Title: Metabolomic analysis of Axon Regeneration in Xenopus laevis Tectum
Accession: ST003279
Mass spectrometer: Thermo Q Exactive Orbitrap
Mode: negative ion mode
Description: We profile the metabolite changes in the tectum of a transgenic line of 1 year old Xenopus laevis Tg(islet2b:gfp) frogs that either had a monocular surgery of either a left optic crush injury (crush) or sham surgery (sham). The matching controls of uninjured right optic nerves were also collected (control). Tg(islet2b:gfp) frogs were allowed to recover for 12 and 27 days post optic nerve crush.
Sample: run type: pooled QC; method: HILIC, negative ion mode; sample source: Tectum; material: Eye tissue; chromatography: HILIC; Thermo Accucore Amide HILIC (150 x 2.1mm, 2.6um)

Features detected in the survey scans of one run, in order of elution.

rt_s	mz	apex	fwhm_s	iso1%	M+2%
52	180.8780	1.8e4	6	-	-
52	159.8444	1.8e4	6	-	-
52	199.7996	1.7e4	7	-	-
52	126.8800	1.6e4	4	-	-
52	182.8961	1.6e4	5	-	-
52	102.9556	1.5e4	4	-	-
52	161.8491	1.5e4	4	-	-
52	235.9260	1.5e4	5	-	-
52	189.9311	1.4e4	4	-	-
52	199.8092	1.4e4	17	-	-
52	82.9529	1.3e4	4	-	-
52	163.8461	1.3e4	4	-	-
52	187.0414	1.3e4	4	-	-
52	214.1346	1.3e4	4	-	-
52	316.9482	1.2e4	4	-	-
52	186.1031	1.2e4	4	-	-
52	142.8957	1.2e4	4	-	-
52	196.9464	1.1e4	4	-	-
52	211.8305	1.1e4	4	-	-
52	339.2002	1.1e4	5	-	-
52	116.9274	1.0e4	6	-	-
52	174.8643	9.9e3	6	-	-
52	215.8682	9.7e3	6	-	-
52	413.6502	9.6e3	12	-	-
52	157.8623	9.4e3	5	-	-
52	264.9347	9.4e3	5	-	-
52	159.8593	9.0e3	7	-	-
52	222.8295	8.8e3	5	-	-
52	128.8770	8.5e3	12	-	-
52	183.8477	8.3e3	6	-	-
52	146.9650	8.2e3	5	-	-
52	178.8148	8.2e3	4	-	-
52	245.9473	8.1e3	4	-	-
52	297.1532	7.9e3	7	-	-
52	171.8703	7.8e3	6	-	-
52	185.8651	7.3e3	5	-	-
52	415.6472	7.0e3	5	-	-
52	219.8551	6.8e3	4	-	-
52	490.0721	6.7e3	6	-	-
52	506.7080	6.2e3	5	-	-
52	168.8747	6.0e3	3	-	-
52	84.9499	5.7e3	4	-	-
52	249.9423	5.7e3	3	-	-
52	173.0844	5.5e3	4	-	-
52	245.7524	5.2e3	22	-	-
52	141.8671	4.9e3	5	-	-
52	167.8360	4.9e3	5	-	-
52	92.9268	4.9e3	6	-	-
52	267.9532	4.8e3	3	-	-
52	159.8779	4.7e3	9	-	-
52	409.6563	4.7e3	12	-	-
52	204.7910	4.5e3	3	-	-
52	187.8622	4.1e3	4	-	-
52	502.7141	3.9e3	10	-	-
52	454.6769	3.6e3	9	-	-
52	226.8238	3.5e3	5	-	-
52	417.6441	3.3e3	3	-	-
52	108.9345	3.3e3	6	-	-
52	333.7998	3.2e3	21	-	-
53	335.7968	3.8e3	7	-	-
56	134.8645	1.4e5	7	-	-
56	158.8459	5.3e4	5	-	-
57	139.0009	1.1e4	4	-	-
59	197.8031	3.0e4	15	-	-
61	158.8460	1.2e5	4	-	-
61	68.9945	6.6e4	4	-	-
61	128.9586	4.6e4	4	-	-
61	186.0015	2.9e4	4	-	-
61	126.8801	2.0e4	5	-	-
61	179.8414	1.6e4	4	-	-
61	174.8643	8.9e3	7	-	-
61	171.8704	8.0e3	9	-	-
61	217.8654	7.9e3	10	-	-
61	197.8355	6.2e3	13	-	-
61	195.7821	5.9e3	12	-	-
61	195.8380	5.6e3	7	-	-
61	182.9963	5.1e3	12	-	-
61	206.8427	4.2e3	8	-	-
61	162.8422	3.6e3	8	-	-
65	209.8334	1.6e5	4	-	-
65	255.8222	1.5e5	4	-	-
65	257.8193	1.3e5	4	-	-
65	155.8733	1.3e5	4	-	-
65	190.9279	1.3e5	4	-	-
65	189.8576	1.3e5	6	-	-
65	113.9878	1.0e5	4	-	-
65	170.8701	1.0e5	4	-	-
65	200.8050	9.2e4	9	-	-
65	226.9783	8.3e4	6	-	-
65	180.9724	8.0e4	4	-	-
65	148.0065	7.7e4	6	-	-
65	136.8610	7.6e4	4	-	-
65	218.0932	7.4e4	4	-	-
65	137.0082	7.4e4	3	-	-
65	421.2271	7.3e4	7	25	-
65	180.8990	6.6e4	4	-	-
65	172.8672	6.4e4	4	-	-
65	82.9706	6.4e4	6	-	-
65	92.0058	6.2e4	4	-	-
65	218.8168	6.2e4	7	-	-
65	248.9605	5.8e4	4	-	-
65	220.8140	5.7e4	7	-	-
65	231.9315	5.7e4	4	-	-
65	259.8164	4.8e4	4	-	-
65	224.8033	4.3e4	9	-	-
65	157.8717	3.8e4	8	-	-
65	138.8592	3.6e4	6	-	-
65	325.1846	3.3e4	7	23	-
65	203.8439	3.0e4	4	-	-
65	199.7998	2.9e4	20	-	-
65	157.8703	2.9e4	4	-	-
65	161.8491	2.9e4	7	-	-
65	163.8461	2.8e4	4	-	-
65	129.9748	2.7e4	4	-	-
65	146.9378	2.7e4	9	-	-
65	159.8444	2.6e4	7	-	-
65	93.0067	2.6e4	4	-	-
65	332.0910	2.6e4	4	-	-
65	107.9927	2.5e4	4	-	-
65	82.9529	2.5e4	6	-	-
65	311.1689	2.4e4	4	-	-
65	139.0010	2.2e4	7	-	-
65	222.8111	2.2e4	4	-	-
65	182.8961	2.2e4	4	-	-
65	157.8622	2.0e4	4	-	-
65	245.9474	2.0e4	5	-	-
65	196.9465	1.9e4	4	-	-
65	265.1482	1.9e4	7	-	-
65	189.9310	1.9e4	4	-	-
65	316.9480	1.8e4	4	-	-
65	126.9040	1.8e4	7	-	-
65	102.9556	1.7e4	4	-	-
65	235.9260	1.7e4	4	-	-
65	183.8477	1.7e4	4	-	-
65	116.9275	1.6e4	7	-	-
65	226.8013	1.5e4	12	-	-
65	267.9531	1.5e4	5	-	-
65	128.8771	1.5e4	8	-	-
65	169.8733	1.5e4	7	-	-
65	142.8957	1.4e4	4	-	-
65	215.8682	1.4e4	5	-	-
65	185.8651	1.3e4	6	-	-
65	179.9022	1.3e4	8	-	-
65	159.8593	1.3e4	4	-	-
65	258.9161	1.3e4	10	-	-
65	192.9284	1.3e4	4	-	-
65	211.8306	1.3e4	7	-	-
65	264.9347	1.3e4	8	-	-
65	297.1532	1.2e4	4	-	-
65	332.9222	1.2e4	4	-	-
65	221.9027	1.2e4	7	-	-
65	118.9297	1.2e4	6	-	-
65	178.8148	1.2e4	4	-	-
65	287.7468	1.1e4	16	-	-
65	119.9459	1.1e4	4	-	-
65	289.7438	1.1e4	14	-	-
65	209.0677	1.1e4	6	-	-
65	208.8368	1.0e4	7	-	-
65	146.9650	1.0e4	4	-	-
65	384.9358	1.0e4	5	-	-
65	210.8837	9.8e3	7	-	-
65	221.8522	9.8e3	5	-	-
65	339.2001	9.4e3	5	-	-
65	225.8972	9.1e3	8	-	-
65	159.8779	9.1e3	7	-	-
65	125.8720	9.1e3	7	-	-
65	488.0749	9.0e3	8	-	-
65	248.8871	8.4e3	5	-	-
65	253.8269	8.4e3	6	-	-
65	249.9424	8.0e3	7	-	-
65	258.8191	8.0e3	8	-	-
65	342.1197	7.9e3	6	-	-
65	165.8433	7.9e3	7	-	-
65	181.8993	7.4e3	8	-	-
65	141.8671	7.4e3	5	-	-
65	256.8222	7.3e3	4	-	-
65	185.8448	7.1e3	10	-	-
65	169.8330	7.0e3	6	-	-
65	265.8512	6.9e3	10	-	-
65	238.8581	6.6e3	8	-	-
65	188.9327	6.2e3	10	-	-
65	452.9235	6.0e3	6	-	-
65	232.9317	6.0e3	7	-	-
65	219.8551	5.7e3	8	-	-
65	104.9527	5.5e3	12	-	-
65	173.0844	5.4e3	12	-	-
65	194.1029	5.3e3	8	-	-
65	182.8994	5.2e3	8	-	-
65	411.6534	5.2e3	7	-	-
65	144.9225	5.1e3	5	-	-
65	240.8552	5.1e3	12	-	-
65	123.9010	4.8e3	12	-	-
65	508.7051	4.7e3	8	-	-
65	127.8690	4.7e3	12	-	-
65	206.7888	4.5e3	8	-	-
65	238.9316	4.3e3	5	-	-
65	261.8135	4.3e3	9	-	-
65	203.9364	4.3e3	8	-	-
65	130.9567	4.0e3	7	-	-
65	400.9097	3.7e3	9	-	-
65	466.0718	3.7e3	8	-	-
65	250.1117	3.4e3	6	-	-
65	150.0023	3.4e3	8	-	-
65	258.0466	3.3e3	6	-	-
66	789.5020	4.9e3	5	-	-
66	291.7410	4.4e3	10	-	-
68	80.9732	4.9e3	7	-	-
69	180.8778	4.3e3	7	-	-
70	195.8067	3.2e4	9	-	-
73	196.8109	7.8e4	5	-	-
73	135.9700	8.9e3	5	-	-
73	197.7912	3.8e3	14	-	-
74	92.0058	3.8e4	4	-	-
74	82.9707	3.5e4	13	-	-
76	191.8546	4.6e4	4	-	-
76	129.9748	2.8e4	4	-	-
76	212.8842	1.3e4	3	-	-
76	332.9223	5.8e3	32	-	-
76	261.8133	3.3e3	9	-	-
76	197.7327	3.3e3	18	-	-
77	107.9927	1.0e5	10	-	-
77	185.8651	2.8e4	4	-	-
77	93.0067	2.4e4	5	-	-
77	128.9585	2.3e4	5	-	-
77	157.8622	7.4e3	9	-	-
77	105.9593	5.8e3	7	-	-
77	121.9430	5.2e3	9	-	-
77	98.9056	3.6e3	13	-	-
77	170.9435	3.3e3	25	-	-
78	139.0010	2.9e4	5	-	-
78	190.9280	2.4e4	9	-	-
78	115.0026	2.2e4	18	-	-
78	211.8306	7.2e3	6	-	-
78	180.8779	5.8e3	9	-	-
79	155.8733	8.6e4	9	-	-
79	129.9748	4.3e4	7	-	-
79	180.9725	3.8e4	7	-	-
79	137.0082	3.6e4	8	-	-
79	186.0015	3.3e4	6	-	-
79	199.7993	1.9e4	6	-	-
79	316.9482	1.2e4	10	-	-
79	384.9360	5.7e3	10	-	-
80	275.8454	3.6e3	17	-	-
81	195.8060	3.6e4	28	-	-
81	273.8274	1.3e4	19	-	-
81	216.8217	3.4e3	14	-	-
81	277.8425	3.2e3	18	-	-
82	226.8238	6.9e4	9	-	-
82	195.8151	3.3e4	16	-	-
82	138.8592	2.6e4	12	-	-
82	275.8243	1.4e4	19	-	-
82	197.8377	5.9e3	18	-	-
82	228.7986	5.4e3	23	-	-
82	277.8214	5.2e3	15	-	-
82	286.0893	4.7e3	15	-	-
82	411.6532	4.6e3	18	-	-
82	195.8194	4.6e3	10	-	-
82	309.1016	3.6e3	18	-	-
82	197.8241	3.6e3	12	-	-
84	288.0876	4.7e3	10	-	-
86	197.8037	4.7e4	9	-	-
86	199.8003	2.0e4	14	-	-
86	162.8355	9.9e3	16	-	-
86	180.8780	8.5e3	10	-	-
86	178.8334	6.2e3	14	-	-
86	197.7793	6.0e3	32	-	-
86	286.0724	5.2e3	32	-	-
86	195.7824	4.4e3	23	-	-
86	253.8430	4.3e3	20	-	-
86	195.8215	4.1e3	15	-	-
86	789.5024	3.8e3	6	-	-
86	87.7214	3.6e3	5	-	-
87	212.8843	3.0e4	10	-	-
87	138.0046	1.3e4	14	-	-
87	179.8414	1.2e4	18	-	-
87	87.7275	4.0e3	18	-	-
87	126.9349	3.6e3	9	-	-
88	243.8994	1.5e5	6	-	-
88	146.9651	1.3e5	4	-	-
88	155.8733	1.3e5	8	2	-
88	257.8194	1.0e5	6	-	-
88	226.8238	7.2e4	5	-	-
88	245.8948	5.9e4	6	-	-
88	218.8169	5.1e4	16	-	-
88	186.0014	5.0e4	8	7	-
88	68.9944	4.9e4	24	-	-
88	139.0010	4.8e4	9	-	-
88	220.8140	4.7e4	19	-	-
88	259.8165	3.2e4	5	-	-
88	186.8971	3.0e4	5	-	-
88	249.8489	2.8e4	12	-	-
88	159.8779	2.5e4	6	-	-
88	141.8672	2.3e4	6	-	-
88	231.9316	1.9e4	6	-	-
88	213.8828	1.9e4	5	-	-
88	240.9020	1.8e4	5	-	-
88	177.8442	1.6e4	18	-	-
88	220.8343	1.5e4	14	-	-
88	161.8491	1.5e4	5	-	-
88	161.8750	1.2e4	6	-	-
88	168.8863	1.2e4	5	-	-
88	186.8637	1.2e4	8	-	-
88	175.9806	1.1e4	16	-	-
88	178.8148	1.1e4	9	-	-
88	247.8924	9.2e3	6	-	-
88	248.9220	9.1e3	5	-	-
88	228.8209	8.9e3	13	-	-
88	173.0843	8.1e3	9	-	-
88	253.8270	7.9e3	5	-	-
88	121.9430	7.6e3	7	-	-
88	176.8363	7.4e3	14	-	-
88	111.0189	7.0e3	5	-	-
88	256.8221	6.9e3	12	-	-
88	110.9746	6.4e3	21	-	-
88	234.8556	6.3e3	17	-	-
88	145.9489	5.8e3	6	-	-
88	445.6759	5.0e3	6	-	-
88	292.8965	5.0e3	10	-	-
88	265.9509	4.3e3	7	-	-
88	117.0184	4.2e3	6	-	-
88	219.8552	4.1e3	12	-	-
88	789.5238	4.1e3	19	-	-
88	281.1259	3.7e3	17	-	-
88	247.8536	3.6e3	4	-	-
88	488.0755	3.6e3	8	-	-
88	87.7266	3.5e3	17	-	-
88	170.8834	3.4e3	3	-	-
88	196.8924	3.3e3	9	-	-
89	80.9736	1.2e5	3	-	-
89	164.8353	1.1e5	5	-	-
89	92.0058	1.1e5	4	-	-
89	209.8334	9.6e4	6	-	-
89	255.8222	9.3e4	6	-	-
89	129.9748	6.0e4	4	-	-
89	185.8652	5.4e4	4	-	-
89	128.9586	4.5e4	5	-	-
89	114.0163	4.5e4	5	-	-
89	190.9280	4.4e4	4	-	-
89	180.9725	4.1e4	4	-	-
89	137.0082	4.1e4	4	-	-
89	93.0067	3.9e4	4	-	-
89	138.8592	3.5e4	5	-	-
89	124.9830	3.0e4	6	-	-
89	207.9182	2.4e4	6	-	-
89	119.9459	2.2e4	5	-	-
89	248.9605	2.2e4	5	-	-
89	203.8440	2.0e4	6	-	-
89	224.9086	1.8e4	6	-	-
89	186.1031	1.8e4	14	-	-
89	159.8686	1.7e4	15	-	-
89	180.8990	1.6e4	6	-	-
89	163.8462	1.5e4	5	-	-
89	249.0994	1.4e4	6	-	-
89	82.9529	1.4e4	10	-	-
89	135.9700	1.3e4	6	-	-
89	441.6817	1.3e4	6	-	-
89	232.8586	1.2e4	6	-	-
89	102.9557	1.2e4	9	-	-
89	143.8642	1.2e4	6	-	-
89	105.9593	1.2e4	12	-	-
89	142.8957	1.2e4	7	-	-
89	263.1152	1.1e4	10	-	-
89	316.9482	1.1e4	4	-	-
89	196.9465	1.0e4	6	-	-
89	159.8860	9.5e3	15	-	-
89	443.6788	9.1e3	6	-	-
89	236.0807	9.1e3	9	-	-
89	264.9347	9.0e3	6	-	-
89	183.0365	8.6e3	5	-	-
89	144.9225	8.6e3	4	-	-
89	311.1690	8.1e3	6	-	-
89	206.8399	7.6e3	7	-	-
89	116.9274	7.4e3	9	-	-
89	177.0125	7.4e3	8	-	-
89	437.6876	7.0e3	13	-	-
89	144.8940	6.6e3	7	-	-
89	192.9284	6.2e3	8	-	-
89	160.0221	6.0e3	14	-	-
89	206.9214	5.8e3	6	-	-
89	258.8192	5.5e3	5	-	-
89	84.9499	5.1e3	17	-	-
89	125.8719	4.9e3	7	-	-
89	231.9434	4.9e3	13	-	-
89	238.9317	4.7e3	7	-	-
89	144.8927	4.4e3	21	-	-
89	249.9424	4.1e3	9	-	-
89	267.9530	3.6e3	10	-	-
89	297.1532	3.3e3	13	-	-
90	178.9767	5.5e4	5	-	-
90	352.0729	1.4e4	4	-	-
90	87.7296	5.9e3	3	-	-
90	87.7268	4.0e3	14	-	-
93	159.8686	1.6e4	4	-	-
93	195.9054	9.6e3	7	-	-
93	232.7637	6.2e3	25	-	-
93	218.8810	3.6e3	19	-	-
94	155.8733	1.2e5	6	-	-
94	221.8002	1.2e5	15	-	-
94	165.0004	9.8e4	17	-	-
94	190.9280	6.0e4	4	-	-
